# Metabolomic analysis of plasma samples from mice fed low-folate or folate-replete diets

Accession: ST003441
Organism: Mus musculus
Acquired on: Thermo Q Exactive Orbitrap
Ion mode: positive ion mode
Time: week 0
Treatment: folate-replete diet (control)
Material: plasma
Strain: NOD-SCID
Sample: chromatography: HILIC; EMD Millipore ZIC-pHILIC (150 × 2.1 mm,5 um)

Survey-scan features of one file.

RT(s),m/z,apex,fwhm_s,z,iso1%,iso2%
103,788.607,1.8e7,26,1,25,6
103,376.259,1.7e7,15,1,25,3
103,734.568,3.0e6,22,1,46,18
103,310.310,1.7e6,14,1,23,-
103,454.353,1.2e6,14,-,-,-
103,361.269,1.1e6,10,-,-,-
103,563.551,9.5e5,13,-,-,-
104,280.263,4.9e7,18,1,20,2
104,703.573,5.7e6,25,-,-,-
104,125.000,3.1e6,18,-,-,-
104,814.626,2.4e6,25,-,-,-
104,256.263,1.9e6,14,1,16,-
104,297.242,1.1e6,20,-,-,-
104,334.250,1.1e6,13,-,-,-
105,263.237,6.2e6,17,1,23,-
105,346.168,3.3e6,10,1,18,-
105,219.196,1.1e6,11,-,-,-
105,801.618,1.0e6,17,-,-,-
105,733.556,1.0e6,17,-,-,-
107,239.164,4.9e6,9,1,19,-
107,279.232,3.1e6,20,-,-,-
107,245.226,1.4e6,17,1,24,-
107,171.138,1.1e6,13,-,-,-
108,570.353,3.6e6,24,1,38,-
108,254.248,3.3e6,20,1,25,-
108,538.387,2.4e6,24,1,27,-
108,552.403,1.9e6,26,-,-,-
108,550.388,1.7e6,21,1,37,-
108,585.271,1.6e6,13,1,37,-
108,296.185,1.5e6,9,-,-,-
109,298.274,1.0e7,18,-,-,-
109,316.284,6.5e6,17,-,-,-
109,344.243,5.9e6,11,1,22,-
109,278.248,4.3e6,22,1,20,-
109,280.136,4.1e6,16,1,19,-
109,314.269,3.8e6,18,1,24,-
109,526.293,2.6e6,20,1,36,-
110,296.258,1.3e7,21,1,20,-
110,253.143,2.0e6,8,1,18,-
110,277.216,1.5e6,18,-,-,-
